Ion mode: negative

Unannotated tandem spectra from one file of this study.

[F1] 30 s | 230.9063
strong, above 25% of base peak: 230.906.

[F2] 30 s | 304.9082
strong, above 25% of base peak: 173.923 226.964 230.906 275.904 304.908. weak, below 25%: 174.923 227.965 228.959 231.906 276.905 277.900.

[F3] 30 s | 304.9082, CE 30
strong, above 25% of base peak: 96.859 130.980 158.975 174.954.

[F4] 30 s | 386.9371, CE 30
strong, above 25% of base peak: 96.862 158.976.

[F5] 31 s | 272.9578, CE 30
strong, above 25% of base peak: 130.981 158.976.

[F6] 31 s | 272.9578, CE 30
strong, above 25% of base peak: 130.981 158.976. weak, below 25%: 72.971 96.860.

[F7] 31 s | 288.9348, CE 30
strong, above 25% of base peak: 96.859 146.959 174.952.

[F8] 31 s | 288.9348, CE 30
strong, above 25% of base peak: 96.860 146.958 174.953.

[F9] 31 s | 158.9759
strong, above 25% of base peak: 158.976.

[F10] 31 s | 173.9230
strong, above 25% of base peak: 173.923.

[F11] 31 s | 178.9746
strong, above 25% of base peak: 178.975.

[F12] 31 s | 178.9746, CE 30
strong, above 25% of base peak: 90.995 134.985. weak, below 25%: 96.858 150.951 178.975.

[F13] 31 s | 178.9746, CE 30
strong, above 25% of base peak: 90.995 134.985. weak, below 25%: 96.863 150.951 178.975.

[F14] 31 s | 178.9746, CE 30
strong, above 25% of base peak: 90.995 134.985. weak, below 25%: 178.974.

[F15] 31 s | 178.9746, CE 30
strong, above 25% of base peak: 90.995 134.985. weak, below 25%: 178.975.

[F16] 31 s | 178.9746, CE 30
strong, above 25% of base peak: 90.995 134.985. weak, below 25%: 178.975.

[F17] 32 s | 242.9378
strong, above 25% of base peak: 242.938.

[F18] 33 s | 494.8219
strong, above 25% of base peak: 410.860 412.858. weak, below 25%: 411.861 414.858 494.822.

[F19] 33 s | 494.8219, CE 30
strong, above 25% of base peak: 96.859 158.976.

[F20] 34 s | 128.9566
strong, above 25% of base peak: 128.957.

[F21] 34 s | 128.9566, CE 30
strong, above 25% of base peak: 72.928 96.859.

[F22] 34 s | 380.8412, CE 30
strong, above 25% of base peak: 96.861 128.956.

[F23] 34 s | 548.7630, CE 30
strong, above 25% of base peak: 72.281 96.860.

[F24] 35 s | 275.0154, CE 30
strong, above 25% of base peak: 191.054.

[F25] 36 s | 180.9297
strong, above 25% of base peak: 181.069. weak, below 25%: 180.930.

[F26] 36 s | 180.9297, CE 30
strong, above 25% of base peak: 59.012 71.012 73.027 89.022 101.022. weak, below 25%: 83.011 85.027 96.967 97.027 113.021 115.037 119.032 131.032 163.057.

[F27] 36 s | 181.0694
strong, above 25% of base peak: 181.069. weak, below 25%: 146.043 161.042.

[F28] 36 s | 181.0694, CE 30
strong, above 25% of base peak: 59.012 71.012 73.027 89.022 101.022 181.069. weak, below 25%: 83.011 85.027 96.858 96.967 97.027 113.021 115.037 119.032 131.032 163.058.

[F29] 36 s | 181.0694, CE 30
strong, above 25% of base peak: 59.012 71.012 89.022 101.022 181.069. weak, below 25%: 73.027 83.011 85.027 97.027 113.021 115.037 119.032 131.032 163.058.

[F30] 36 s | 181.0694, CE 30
strong, above 25% of base peak: 59.012 71.012 73.027 89.022 101.022 181.069. weak, below 25%: 83.011 85.027 97.027 113.022 115.037 119.032 131.032 163.058.

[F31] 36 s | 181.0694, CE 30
strong, above 25% of base peak: 59.012 71.012 89.022 101.022 181.069. weak, below 25%: 73.027 83.011 85.027 96.967 97.027 113.022 115.037 119.032 131.032 163.058.

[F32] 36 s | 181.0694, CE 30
strong, above 25% of base peak: 59.012 71.012 89.022 101.022 181.069. weak, below 25%: 73.027 83.011 85.027 96.967 97.027 113.022 115.037 119.033 131.032 163.059.

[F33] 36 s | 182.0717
strong, above 25% of base peak: 182.072. weak, below 25%: 146.043.

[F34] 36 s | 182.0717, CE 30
strong, above 25% of base peak: 59.012 71.011 72.015 89.022 90.025 101.022 102.025 182.072. weak, below 25%: 60.015 73.027 96.862.

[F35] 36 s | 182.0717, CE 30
strong, above 25% of base peak: 59.012 71.012 72.015 102.025 182.072. weak, below 25%: 60.015 89.022 90.025 101.022 164.062.

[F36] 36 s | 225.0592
strong, above 25% of base peak: 181.069. weak, below 25%: 182.072.

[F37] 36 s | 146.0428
strong, above 25% of base peak: 146.043.

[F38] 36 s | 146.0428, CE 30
strong, above 25% of base peak: 102.053 128.032.

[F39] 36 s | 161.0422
strong, above 25% of base peak: 146.043 161.042.

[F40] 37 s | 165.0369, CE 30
strong, above 25% of base peak: 75.006 165.037. weak, below 25%: 59.012 71.011 72.991 78.957 87.006 96.967 99.006 101.022 105.017 120.951 129.016 136.937 147.027.

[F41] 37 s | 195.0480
strong, above 25% of base peak: 191.054. weak, below 25%: 192.057.

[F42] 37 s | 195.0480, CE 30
strong, above 25% of base peak: 75.006 96.967 129.016 195.048. weak, below 25%: 57.033 59.012 71.011 72.991 78.957 85.027 87.006 89.022 99.006 101.021 105.017 111.006 141.016 159.027 176.933 177.037.

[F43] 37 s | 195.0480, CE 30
strong, above 25% of base peak: 75.006 96.957 96.967 129.016 195.048. weak, below 25%: 59.012 71.011 78.956 85.027 87.006 89.022 99.006 101.022 105.017 111.006 130.990 141.016 158.922 159.027 176.932 177.037.

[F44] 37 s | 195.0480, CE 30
strong, above 25% of base peak: 75.006 129.016 195.048. weak, below 25%: 59.012 71.011 85.027 87.006 89.022 99.005 111.006 141.016 159.027 177.037.

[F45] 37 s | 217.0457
strong, above 25% of base peak: 191.054. weak, below 25%: 192.057.

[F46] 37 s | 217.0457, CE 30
strong, above 25% of base peak: 101.022 181.069.

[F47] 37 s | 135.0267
strong, above 25% of base peak: 135.027. weak, below 25%: 131.032.

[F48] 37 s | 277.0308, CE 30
strong, above 25% of base peak: 96.967. weak, below 25%: 78.957 191.053.

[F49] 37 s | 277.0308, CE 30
strong, above 25% of base peak: 96.967. weak, below 25%: 78.957 191.053.

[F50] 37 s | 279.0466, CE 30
strong, above 25% of base peak: 96.967. weak, below 25%: 78.957 96.858.

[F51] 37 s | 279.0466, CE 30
strong, above 25% of base peak: 96.967. weak, below 25%: 72.613 78.957 96.862.

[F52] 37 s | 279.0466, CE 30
strong, above 25% of base peak: 96.967. weak, below 25%: 78.957.

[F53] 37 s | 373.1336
strong, above 25% of base peak: 191.054. weak, below 25%: 192.057 373.134.

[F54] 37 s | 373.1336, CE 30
strong, above 25% of base peak: 191.054.

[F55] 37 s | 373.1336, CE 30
strong, above 25% of base peak: 191.054. weak, below 25%: 72.552 96.859.

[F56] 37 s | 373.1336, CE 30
strong, above 25% of base peak: 191.053. weak, below 25%: 72.608 96.863.

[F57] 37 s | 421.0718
strong, above 25% of base peak: 135.027 371.118 373.134 387.112. weak, below 25%: 146.043 161.042 165.037 217.046 219.042 341.107 372.120 374.136 383.118 388.115 421.072.

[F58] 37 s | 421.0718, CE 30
strong, above 25% of base peak: 191.053. weak, below 25%: 421.074.

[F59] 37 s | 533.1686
strong, above 25% of base peak: 191.054. weak, below 25%: 192.057 373.134.

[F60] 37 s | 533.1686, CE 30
strong, above 25% of base peak: 191.054. weak, below 25%: 96.859.
